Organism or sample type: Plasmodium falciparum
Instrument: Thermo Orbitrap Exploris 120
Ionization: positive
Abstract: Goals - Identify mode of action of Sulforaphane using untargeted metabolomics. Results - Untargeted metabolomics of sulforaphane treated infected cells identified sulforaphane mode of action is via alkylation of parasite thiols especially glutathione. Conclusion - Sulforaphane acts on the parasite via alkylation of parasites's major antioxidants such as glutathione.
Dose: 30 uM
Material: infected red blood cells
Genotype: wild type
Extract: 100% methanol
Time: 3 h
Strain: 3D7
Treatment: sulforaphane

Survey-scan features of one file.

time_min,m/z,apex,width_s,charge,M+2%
17.83,310.201,6.1e5,15,-,-
17.83,295.238,6.0e5,10,-,-
17.83,300.265,5.8e5,12,-,-
17.83,220.133,5.3e5,10,-,-
17.83,331.002,5.2e5,8,-,-
17.83,340.747,4.9e5,13,-,-
17.83,296.259,4.8e5,13,-,-
17.83,360.181,4.8e5,11,-,-
17.83,350.268,4.7e5,17,-,-
17.83,263.212,4.5e5,5,-,-
17.83,294.206,4.4e5,17,-,-
17.83,298.274,4.1e5,8,-,-
17.83,291.243,4.0e5,10,-,-
17.83,250.119,3.9e5,8,-,-
17.83,176.128,3.8e5,48,-,-
17.83,304.248,3.4e5,14,-,-
17.83,293.222,3.1e5,6,-,-
17.83,257.222,3.0e5,6,-,-
17.83,155.118,2.7e5,6,-,-
17.84,400.245,1.4e6,32,-,-
17.84,272.258,7.3e5,10,-,-
17.84,227.164,6.6e5,22,-,-
17.84,276.728,5.8e5,9,-,-
17.84,403.233,4.9e5,13,-,-
17.84,342.265,4.8e5,18,-,-
17.84,299.221,3.8e5,11,-,-
17.84,438.369,3.6e5,5,-,-
17.84,298.249,3.6e5,7,-,-
17.84,275.258,3.5e5,8,-,-
17.84,336.311,3.3e5,9,-,-
17.84,239.176,3.1e5,6,-,-
17.84,306.300,2.9e5,6,-,-
17.84,271.202,2.6e5,6,-,-
17.86,614.421,9.6e5,37,-,-
17.86,216.232,7.0e5,29,-,-
17.86,273.237,5.7e5,12,-,-
17.86,247.181,4.9e5,15,-,-
17.86,213.178,4.3e5,13,-,-
17.86,604.384,4.1e5,8,-,-
17.86,371.327,3.9e5,13,-,-
17.86,209.154,3.4e5,10,-,-
17.86,160.133,3.2e5,8,-,-
17.86,183.113,3.0e5,8,-,-
17.86,287.187,2.7e5,6,-,-
17.88,292.191,8.4e5,14,-,-
17.88,100.112,8.4e5,98,-,-
17.88,194.154,7.9e5,17,-,-
17.88,475.873,7.3e5,8,-,-
17.88,230.175,5.2e5,13,-,-
17.88,162.149,3.5e5,11,-,-
17.88,241.191,3.3e5,7,-,-
17.88,231.186,2.8e5,5,-,-
17.88,347.233,2.7e5,10,-,-
17.89,238.144,7.4e5,18,-,-
17.89,286.310,7.2e5,16,-,-
17.89,348.759,5.4e5,8,-,-
17.89,384.221,3.9e5,11,-,-
17.89,399.251,3.6e5,8,-,-
17.91,114.091,9.0e5,15,-,-
17.91,636.313,7.0e5,13,-,-
17.91,222.112,6.0e5,120,-,-
17.91,335.279,5.3e5,17,-,-
17.91,187.144,5.0e5,13,-,-
17.91,344.299,5.0e5,15,-,-
17.91,193.134,4.0e5,99,-,-
17.91,325.212,2.8e5,12,-,-
17.92,228.173,1.6e6,33,-,-
17.92,340.248,9.7e5,18,-,-
17.92,229.191,7.2e5,15,-,-
17.92,243.170,7.0e5,31,-,-
17.92,210.160,3.7e5,5,-,-
17.92,334.260,3.4e5,14,-,-
17.92,470.342,3.1e5,6,-,-
17.94,308.280,9.4e5,22,-,-
17.94,440.358,7.5e5,25,-,-
17.94,476.374,6.8e5,17,-,-
17.94,210.185,4.4e5,15,-,-
17.94,359.233,4.3e5,11,-,-
17.94,172.133,4.3e5,14,-,-
17.94,163.133,3.9e5,15,-,-
17.94,212.176,2.8e5,7,-,-
17.95,187.126,9.0e5,14,-,-
17.95,676.228,7.4e5,8,-,-
17.95,671.924,5.3e5,7,-,-
17.95,656.414,4.6e5,11,-,-
17.95,227.187,3.4e5,13,-,-
17.97,352.306,1.4e6,15,-,-
17.97,640.314,9.0e5,9,-,-
17.97,391.296,4.7e5,12,-,-
17.97,526.874,4.3e5,34,-,-
17.97,113.071,4.3e5,18,-,-
17.98,227.677,2.1e6,19,-,-
17.98,75.725,1.9e6,7,-,-
17.98,227.168,1.5e6,17,-,-
17.98,612.183,7.2e5,12,-,-
17.98,316.260,4.4e5,15,-,-
17.98,661.495,3.8e5,4,-,-
17.98,227.190,3.5e5,12,-,-
17.98,180.102,3.1e5,16,-,-
18.00,446.323,1.9e6,19,-,-
18.00,396.332,1.4e6,22,1,-
18.00,679.451,8.9e5,14,-,-
18.00,679.583,6.0e5,6,-,-
18.00,113.337,5.7e5,12,-,-
18.00,686.202,5.5e5,11,-,-
18.00,678.517,5.1e5,11,-,-
18.01,636.402,1.7e6,25,-,-
18.01,667.522,1.6e6,5,-,-
18.01,649.510,7.2e5,9,-,-
18.01,457.356,5.7e5,11,-,-
18.01,438.378,3.4e5,15,-,-
18.03,454.848,1.4e6,17,-,-
18.03,620.119,6.2e5,8,-,-
18.03,503.299,5.8e5,23,-,-
18.04,645.108,1.4e6,5,-,-
18.04,227.185,1.4e6,7,-,-
18.04,697.522,1.3e6,23,-,-
18.04,198.149,9.8e5,16,-,-
18.04,636.130,8.8e5,7,-,-
18.04,710.002,6.4e5,7,-,-
18.06,685.031,1.5e6,13,-,-
18.06,654.114,1.3e6,14,-,-
18.06,685.989,4.8e5,6,-,-
18.06,745.556,4.0e5,12,-,-
18.06,80.508,3.3e5,16,-,-
18.07,632.000,2.0e6,6,-,-
18.07,248.165,1.7e6,25,-,-
18.07,619.479,1.4e6,27,-,-
18.07,620.394,1.4e6,6,-,-
18.07,685.544,1.3e6,15,-,-
18.07,711.556,9.0e5,16,-,-
18.07,729.569,8.6e5,14,-,-
18.07,664.694,8.3e5,6,-,-
18.07,652.594,8.3e5,3,-,-
18.07,612.388,8.1e5,5,-,-
18.07,113.337,6.7e5,7,-,-
18.07,627.698,6.3e5,15,-,-
18.07,802.125,5.9e5,5,-,-
18.07,632.582,5.7e5,8,-,-
18.07,651.302,5.4e5,6,-,-
18.07,467.324,5.2e5,10,-,-
18.07,169.879,4.4e5,15,-,-
18.07,231.170,4.4e5,22,-,-
18.09,628.214,1.7e6,5,-,-
18.09,453.304,1.7e6,9,1,-
18.09,670.867,1.6e6,12,-,-
18.09,684.932,1.4e6,13,-,-
18.09,202.217,1.3e6,15,-,-
18.09,689.434,1.2e6,13,-,-
18.09,667.323,1.2e6,15,-,-
18.09,656.323,1.2e6,9,-,-
18.09,660.600,9.6e5,7,-,-
18.09,652.321,9.5e5,21,-,-
18.09,667.623,9.0e5,9,-,-
18.09,700.107,8.6e5,11,3,-
18.09,656.232,8.6e5,10,-,-
18.09,662.717,7.9e5,17,-,-
18.09,699.548,5.8e5,25,-,-
18.09,239.149,3.9e5,25,-,-
18.10,649.710,2.2e6,5,-,-
18.10,441.344,1.7e6,15,-,-
18.10,632.303,1.5e6,7,-,-
18.10,671.625,1.4e6,10,-,-
18.10,640.496,1.3e6,7,-,-
18.10,641.107,1.3e6,14,-,-
18.10,676.428,1.2e6,5,-,-
18.10,702.643,1.1e6,7,-,-
18.10,383.296,1.0e6,13,-,-
18.10,624.395,9.4e5,5,-,-
18.10,667.720,9.4e5,5,-,-
18.10,654.315,9.0e5,8,-,-
18.10,629.440,7.3e5,7,-,-
18.10,676.326,7.3e5,15,-,-
18.10,210.168,5.1e5,11,-,-
18.10,744.246,4.5e5,6,-,-
18.10,272.197,3.4e5,20,-,-
18.12,649.611,1.9e6,7,-,-
18.12,403.271,1.8e6,22,-,-
18.12,618.994,1.5e6,5,-,-
18.12,650.011,1.3e6,5,-,-
18.12,641.005,1.2e6,15,-,-
18.12,680.762,1.2e6,10,-,-
18.12,371.265,1.2e6,32,-,-
18.12,658.315,1.1e6,16,-,-
18.12,410.327,1.0e6,12,-,-
18.12,754.363,9.9e5,6,-,-
18.12,453.425,8.4e5,9,-,-
18.12,719.786,7.7e5,13,-,-
18.12,292.227,6.2e5,11,-,-
18.13,676.126,2.4e6,12,-,-
18.13,632.200,1.8e6,9,-,-
18.13,453.388,1.8e6,10,-,-
18.13,663.020,1.7e6,17,-,-
18.13,667.421,1.6e6,12,-,-
18.13,680.013,1.5e6,12,-,-
18.13,627.797,1.2e6,12,-,-
18.13,469.339,1.2e6,25,-,-
18.13,702.540,1.0e6,13,-,-
18.13,648.229,9.9e5,10,-,-
18.13,698.240,9.5e5,10,-,-
18.13,724.789,9.4e5,12,-,-
18.13,648.501,9.4e5,10,-,-
18.13,663.120,9.3e5,10,-,-
18.13,597.433,9.2e5,15,-,-
18.13,661.084,9.1e5,8,-,-
18.13,620.576,8.7e5,9,-,-
18.13,500.408,7.3e5,8,-,-
18.13,412.305,6.7e5,16,-,-
18.13,693.636,6.4e5,9,-,-
18.13,467.361,5.8e5,10,-,-
18.13,788.543,5.7e5,13,-,-
18.13,137.346,4.9e5,20,-,-
18.15,648.410,1.7e6,8,-,-
18.15,649.810,1.6e6,14,-,-
18.15,640.905,1.5e6,6,-,-
18.15,77.394,1.5e6,21,-,-
18.15,645.209,1.4e6,10,-,-
18.15,684.831,1.2e6,9,-,-
18.15,773.819,1.2e6,6,-,-
18.15,690.770,1.2e6,7,-,-
18.15,662.818,1.0e6,17,-,-
18.15,636.221,9.5e5,11,-,-
18.15,640.223,9.5e5,14,-,-
18.15,435.321,9.3e5,15,-,-
18.15,685.655,7.4e5,9,-,-
18.15,651.522,4.3e5,6,-,-
18.16,435.333,2.0e6,10,1,-
18.16,654.415,1.9e6,7,-,-
18.16,671.201,1.6e6,3,-,-
18.16,542.428,1.3e6,17,-,-
18.16,566.429,1.3e6,10,-,-
18.16,628.307,1.3e6,5,-,-
18.16,623.495,1.2e6,14,-,-
18.16,645.508,1.2e6,17,-,-
18.16,641.628,1.0e6,7,-,-
18.16,685.431,1.0e6,6,-,-
18.16,675.760,7.3e5,6,-,-
18.16,688.521,6.9e5,9,-,-
18.16,249.206,6.8e5,25,-,-
18.16,539.417,5.3e5,8,-,-
18.16,169.879,5.2e5,4,-,-
18.16,758.920,4.6e5,9,-,-
18.16,77.505,4.4e5,18,-,-
18.18,658.415,2.3e6,11,-,-
18.18,654.215,2.1e6,14,-,-
18.18,227.181,1.9e6,13,-,-
18.18,658.717,1.8e6,6,-,-
18.18,645.308,1.5e6,13,-,-
18.18,695.437,1.4e6,6,-,-
18.18,693.938,1.4e6,6,-,-
18.18,227.168,1.4e6,28,-,-
18.18,680.650,1.2e6,11,-,-
18.18,679.572,1.2e6,16,-,-
18.18,679.582,1.1e6,12,-,-
18.18,720.452,1.1e6,7,-,-
18.18,754.252,9.6e5,5,-,-
18.18,636.602,9.5e5,16,-,-
18.18,668.514,9.1e5,11,-,-
18.18,113.337,8.9e5,9,-,-
18.18,774.860,8.5e5,5,-,-
18.18,496.379,7.8e5,15,-,-
18.18,229.179,6.4e5,23,-,-
18.18,685.233,5.8e5,17,-,-
18.18,656.302,4.5e5,14,-,-
18.20,620.485,2.3e6,5,-,-
18.20,453.376,2.3e6,15,-,-
18.20,649.912,1.5e6,9,-,-
18.20,671.825,1.4e6,15,-,-
18.20,667.221,1.4e6,9,-,-
18.20,689.235,1.2e6,5,-,-
18.20,744.554,1.1e6,19,1,-
18.20,672.517,1.1e6,10,-,-
18.20,628.398,9.4e5,14,-,-
18.20,646.520,7.6e5,7,-,-
18.20,695.507,7.3e5,23,-,-
18.20,690.547,6.8e5,10,-,-
18.20,711.448,5.0e5,7,-,-
18.20,661.307,4.6e5,8,-,-
18.21,632.400,2.0e6,12,-,-
18.21,718.538,2.0e6,25,-,-
18.21,654.014,1.9e6,11,-,-
18.21,658.617,1.8e6,13,-,-
18.21,790.560,1.5e6,23,1,-
18.21,676.227,1.3e6,10,-,-
18.21,689.535,1.2e6,11,-,-
18.21,652.412,1.1e6,8,-,-
18.21,636.504,9.6e5,27,-,-
18.21,689.334,8.9e5,15,-,-
18.21,617.180,8.1e5,13,-,-
18.21,702.744,7.1e5,9,-,-
18.21,802.252,6.5e5,9,-,-
18.21,491.299,5.6e5,6,-,-
18.21,451.328,5.0e5,24,-,-
18.23,662.919,2.1e6,16,-,-
18.23,227.183,2.1e6,30,-,-
18.23,680.430,1.7e6,6,-,-
18.23,660.600,1.7e6,5,-,-
18.23,653.913,1.3e6,5,-,-
18.23,676.094,1.0e6,3,3,-
18.23,636.584,7.9e5,5,-,-
18.23,656.079,7.4e5,10,-,-
18.23,457.355,6.8e5,10,-,-
18.23,679.440,5.9e5,11,-,-
18.23,169.879,5.7e5,4,-,-
18.24,906.683,2.0e6,21,1,-
18.24,663.219,1.6e6,13,-,-
18.24,645.408,1.5e6,9,-,-
18.24,641.206,1.0e6,6,-,-
18.24,724.901,9.5e5,6,-,-
18.24,628.216,9.1e5,5,-,-
18.24,636.312,8.8e5,5,-,-
18.24,645.609,7.0e5,18,-,-
18.24,386.265,6.6e5,9,-,-
18.24,436.332,6.5e5,10,-,-
18.24,748.578,3.7e5,11,-,-
18.26,694.038,1.3e6,10,-,-
18.26,644.226,1.1e6,8,-,-
18.26,680.628,1.0e6,6,-,-
18.26,719.543,9.0e5,10,-,-
18.26,680.874,8.9e5,10,-,-
18.26,566.930,6.9e5,27,-,-
18.26,213.178,3.4e5,15,-,-
18.27,340.246,6.8e5,15,-,-
18.27,700.217,6.6e5,4,-,-
18.27,719.896,6.2e5,13,-,-
18.27,334.260,3.4e5,5,-,-
18.27,467.324,3.3e5,10,-,-
18.27,741.432,3.2e5,9,-,-
18.27,174.128,3.0e5,16,-,-
18.29,710.554,1.8e6,29,1,-
18.29,717.467,9.7e5,14,-,-
18.29,768.595,7.3e5,15,-,-
18.29,632.201,7.2e5,4,-,-
18.29,663.119,6.2e5,8,-,-
18.29,732.554,5.8e5,15,-,-
18.29,328.842,5.7e5,16,-,-
18.29,502.711,3.9e5,12,-,-
18.29,77.944,3.7e5,12,-,-
18.30,218.154,1.2e6,19,1,-
18.30,719.673,3.5e5,7,-,-
18.32,747.573,1.2e6,42,-,-
18.32,649.910,5.3e5,6,-,-
18.32,700.441,4.6e5,10,-,-
18.32,349.265,4.3e5,9,-,-
18.32,323.851,3.8e5,15,-,-
18.32,340.277,3.4e5,11,-,-
18.32,331.254,3.4e5,6,-,-
18.33,413.778,1.9e6,12,-,-
18.33,415.777,1.2e6,13,-,-
18.33,340.273,7.6e5,10,-,-
18.33,192.888,7.0e5,19,-,-
18.33,417.775,4.2e5,10,-,-
18.35,733.558,4.0e5,6,-,-
18.35,658.515,3.3e5,9,-,-
18.36,411.780,1.1e6,14,-,-
18.36,194.117,2.7e5,52,-,-
18.38,671.724,8.8e5,4,-,-
18.38,703.499,8.2e5,33,-,-
18.38,227.187,4.6e5,10,-,-
18.38,113.071,4.2e5,17,-,-
18.38,453.296,3.9e5,8,-,-
18.38,718.470,3.9e5,10,-,-
18.38,453.400,3.2e5,6,-,-
18.38,316.260,3.0e5,9,-,-
18.38,401.248,2.8e5,6,-,-
18.38,778.616,2.8e5,5,-,-
18.38,279.159,2.8e5,34,-,-
18.38,210.168,2.6e5,9,-,-
18.39,784.585,5.0e5,22,-,-
18.39,811.669,3.9e5,27,-,-
18.39,357.956,3.2e5,5,-,-
18.39,676.026,2.4e5,4,-,-
18.41,194.886,5.6e5,15,-,-
18.41,617.180,4.1e5,29,-,-
18.42,744.356,4.5e5,9,-,-
18.42,810.601,3.3e5,36,-,-
18.42,504.710,3.2e5,7,-,-
18.44,758.570,9.0e5,36,-,-
18.44,782.569,3.9e5,22,-,-
18.44,231.124,3.0e5,16,-,-
18.44,186.124,2.9e5,7,-,-
18.44,245.140,2.6e5,17,-,-
18.45,786.601,2.0e6,44,1,-
18.45,790.622,8.8e5,60,-,-
18.45,763.605,6.8e5,62,-,-
18.47,734.570,1.8e6,58,1,-
18.47,222.112,7.1e5,34,-,-
18.47,84.510,4.2e5,38,-,-
18.47,374.237,3.8e5,23,-,-
18.47,178.035,3.2e5,67,-,-
18.47,636.556,2.9e5,25,-,-
18.48,112.087,1.2e6,8,-,-
18.48,774.601,8.4e5,49,-,-
18.48,278.211,2.6e5,23,-,-
18.50,132.102,4.7e5,18,-,-
18.53,227.169,5.3e5,28,-,-
18.53,775.605,4.0e5,37,-,-
18.54,162.149,1.5e6,22,-,-
18.56,225.196,2.1e6,21,1,-
18.57,736.576,2.6e5,31,-,-
